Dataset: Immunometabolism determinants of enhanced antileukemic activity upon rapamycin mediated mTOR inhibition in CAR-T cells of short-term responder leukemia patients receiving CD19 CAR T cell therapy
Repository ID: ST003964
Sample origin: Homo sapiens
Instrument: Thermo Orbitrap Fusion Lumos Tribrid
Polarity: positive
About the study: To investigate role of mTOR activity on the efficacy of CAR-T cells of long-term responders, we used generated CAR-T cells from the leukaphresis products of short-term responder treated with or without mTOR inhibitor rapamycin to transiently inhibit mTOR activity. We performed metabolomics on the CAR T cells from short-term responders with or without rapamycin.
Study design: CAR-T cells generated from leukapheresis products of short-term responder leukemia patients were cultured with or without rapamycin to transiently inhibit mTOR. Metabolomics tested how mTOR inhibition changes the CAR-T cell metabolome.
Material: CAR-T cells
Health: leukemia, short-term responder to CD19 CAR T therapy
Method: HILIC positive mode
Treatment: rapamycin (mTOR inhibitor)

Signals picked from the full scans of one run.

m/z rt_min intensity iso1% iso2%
307.9887 9.92 1.7e5 - -
666.7613 9.92 1.6e5 - -
602.7802 9.92 1.5e5 - -
81.9878 9.92 1.4e5 - -
433.8454 9.92 1.2e5 - -
208.0136 9.93 1.3e6 - -
112.8957 9.93 1.2e6 - -
156.0421 9.93 9.4e5 - -
74.0964 9.93 8.5e5 - -
312.9023 9.93 5.3e5 - -
403.9678 9.93 5.2e5 - -
514.8717 9.93 2.5e5 - -
408.8248 9.93 2.1e5 - -
77.9263 9.93 1.3e5 - -
588.8596 9.93 1.3e5 - -
294.9296 9.94 7.6e5 - -
372.8293 9.94 6.3e5 - -
261.0306 9.94 4.0e5 - -
470.8059 9.94 3.6e5 - -
374.8272 9.94 2.2e5 - -
406.8267 9.94 2.1e5 - -
296.9275 9.94 1.9e5 - -
178.9509 9.94 1.8e5 - -
371.1013 9.94 1.7e5 - -
212.8519 9.94 1.4e5 - -
189.0524 9.95 2.8e5 - -
196.9524 9.95 2.2e5 - -
365.9203 9.95 1.6e5 - -
277.1047 9.96 2.0e5 - -
386.8170 9.96 1.6e5 - -
330.7882 9.96 1.5e5 - -
233.0789 9.97 5.8e5 - -
484.7936 9.97 1.2e5 - -
86.0964 9.98 7.6e5 - -
94.9296 9.98 7.2e5 - -
124.0869 9.98 4.4e5 - -
223.0748 9.98 4.3e5 - -
164.1281 9.98 1.6e5 - -
145.1084 9.98 1.2e5 - -
102.1277 9.99 9.9e5 - -
112.8957 10.00 8.3e5 - -
181.0334 10.00 6.3e5 - -
176.1394 10.00 2.0e5 - -
89.0345 10.00 1.8e5 - -
274.9207 10.00 1.3e5 - -
100.0869 10.01 4.3e5 - -
121.0841 10.02 3.3e5 11 -
179.0353 10.03 1.4e6 - -
124.0869 10.03 5.9e5 - -
86.0964 10.03 5.4e5 7 -
130.1590 10.03 4.1e5 - -
88.0757 10.03 2.3e5 - -
125.1073 10.04 6.2e5 - -
139.9147 10.04 3.4e5 - -
83.0604 10.05 1.4e6 - -
160.9014 10.05 3.6e5 - -
122.0811 10.05 2.5e5 - -
100.0869 10.06 4.2e5 - -
194.8549 10.06 4.1e5 - -
81.0447 10.07 5.2e5 - -
89.0345 10.07 4.6e5 - -
160.1081 10.07 3.5e5 - -
121.0841 10.08 3.1e5 - -
88.0757 10.10 3.5e5 - -
278.9538 10.10 1.2e5 - -
102.0549 10.11 2.8e5 - -
81.0447 10.12 5.3e5 - -
130.1590 10.12 4.9e5 - -
122.0811 10.12 4.8e5 - -
202.2165 10.12 2.0e5 - -
97.0760 10.13 2.2e5 - -
179.0485 10.13 1.7e5 - -
95.0604 10.14 2.8e5 - -
88.0757 10.15 3.6e5 - -
158.1288 10.15 1.7e5 - -
102.1277 10.17 9.5e5 - -
124.0869 10.17 6.4e5 - -
363.1697 10.17 1.6e5 - -
178.8810 10.17 1.2e5 - -
122.0811 10.19 5.6e5 - -
130.1590 10.19 4.9e5 - -
150.0584 10.19 3.1e5 - -
239.1491 10.19 1.5e5 - -
147.0764 10.20 6.3e5 - -
133.0971 10.20 1.7e5 - -
199.9990 10.20 1.3e5 - -
328.9971 10.21 3.7e5 13 19
100.1121 10.21 1.8e5 - -
375.0983 10.21 1.3e5 - -
291.0414 10.22 9.9e5 11 10
101.0709 10.22 1.3e5 - -
139.1230 10.23 2.2e5 - -
313.0233 10.24 5.7e5 - -
162.0087 10.24 3.3e5 - -
83.0604 10.25 1.5e6 - -
122.0812 10.25 6.7e5 - -
275.0673 10.25 6.5e5 10 -
164.0069 10.25 1.5e5 - -
332.0588 10.26 1.9e5 15 -
136.0618 10.26 1.6e5 - -
102.1277 10.27 9.2e5 - -
81.0447 10.27 4.7e5 - -
228.0198 10.27 4.3e5 - -
210.9931 10.27 2.1e5 - -
138.0913 10.27 1.6e5 - -
152.0473 10.27 1.5e5 - -
204.0197 10.27 1.3e5 - -
252.0197 10.28 5.5e5 - -
130.1590 10.28 5.1e5 - -
95.0604 10.28 2.8e5 - -
91.0502 10.28 1.8e5 - -
200.0046 10.28 1.4e5 - -
158.1539 10.29 1.6e5 - -
139.9879 10.30 3.3e5 - -
273.0306 10.31 1.1e6 8 8
128.0818 10.31 2.6e5 - -
297.0493 10.31 2.3e5 - -
129.0658 10.31 1.7e5 - -
141.9834 10.31 1.4e5 - -
154.0050 10.31 1.3e5 - -
257.0567 10.32 1.1e6 9 5
151.0965 10.32 4.2e5 - -
159.9700 10.33 1.4e5 - -
125.1073 10.34 7.8e5 - -
195.1227 10.34 6.6e5 - -
158.0124 10.34 4.9e5 6 -
81.0447 10.34 4.8e5 - -
175.0012 10.34 2.2e5 - -
85.0284 10.34 2.2e5 - -
205.9825 10.34 2.0e5 - -
663.4533 10.34 1.5e5 - -
229.0038 10.34 1.3e5 - -
122.0811 10.35 9.2e5 - -
200.9966 10.35 8.3e5 - -
165.0509 10.35 5.5e5 11 -
157.9746 10.35 3.2e5 - -
202.9942 10.35 1.3e5 - -
194.1175 10.36 2.1e5 - -
190.0087 10.36 1.8e5 - -
225.2075 10.37 6.1e5 17 -
279.0386 10.37 2.5e5 - -
104.0706 10.37 1.7e5 - -
314.0572 10.37 1.5e5 - -
141.0052 10.37 1.3e5 - -
83.0603 10.38 1.4e6 - -
200.0230 10.38 8.4e5 - -
88.0757 10.38 2.0e5 - -
721.5059 10.38 1.8e5 54 -
157.1084 10.38 1.3e5 - -
276.1012 10.39 1.3e6 12 4
102.0549 10.39 2.7e5 - -
79.1245 10.39 2.3e5 - -
247.0939 10.39 2.2e5 - -
97.9913 10.39 1.5e5 - -
353.2433 10.39 1.3e5 - -
146.0924 10.39 1.3e5 - -
118.0862 10.40 1.1e6 - -
125.1302 10.40 1.0e6 - -
242.0774 10.40 5.6e5 - -
224.1046 10.40 2.7e5 - -
219.0266 10.40 2.6e5 - -
349.2336 10.40 2.4e5 - -
430.1616 10.40 2.3e5 - -
307.1856 10.40 2.3e5 - -
244.0728 10.40 2.2e5 - -
295.0959 10.40 1.5e5 - -
208.1269 10.40 1.4e5 - -
330.2392 10.40 1.4e5 - -
288.2535 10.40 1.4e5 - -
74.0964 10.41 1.3e6 - -
187.1441 10.41 1.1e6 9 -
203.0526 10.41 8.8e5 - -
329.1673 10.41 4.0e5 - -
298.0833 10.41 3.3e5 23 -
114.0662 10.41 3.1e5 - -
107.9668 10.41 2.3e5 - -
187.0577 10.41 2.1e5 - -
162.9070 10.41 1.9e5 - -
127.1335 10.41 1.9e5 - -
331.1627 10.41 1.5e5 - -
72.0807 10.41 1.4e5 - -
129.1022 10.41 1.3e5 - -
186.0744 10.42 7.5e5 - -
328.0895 10.42 4.6e5 - -
359.1244 10.42 2.8e5 - -
246.0866 10.42 2.0e5 - -
393.1974 10.42 2.0e5 - -
83.0683 10.42 1.5e5 - -
255.0781 10.42 1.5e5 - -
133.9824 10.43 8.2e5 - -
274.0831 10.43 8.0e5 - -
358.0677 10.43 7.1e5 - -
350.0805 10.43 5.6e5 - -
180.9785 10.43 4.7e5 - -
410.0927 10.43 3.6e5 - -
128.9535 10.44 1.2e6 - -
202.9693 10.44 8.9e5 - -
226.9879 10.44 8.8e5 - -
162.0502 10.44 7.8e5 - -
344.9845 10.44 7.7e5 - -
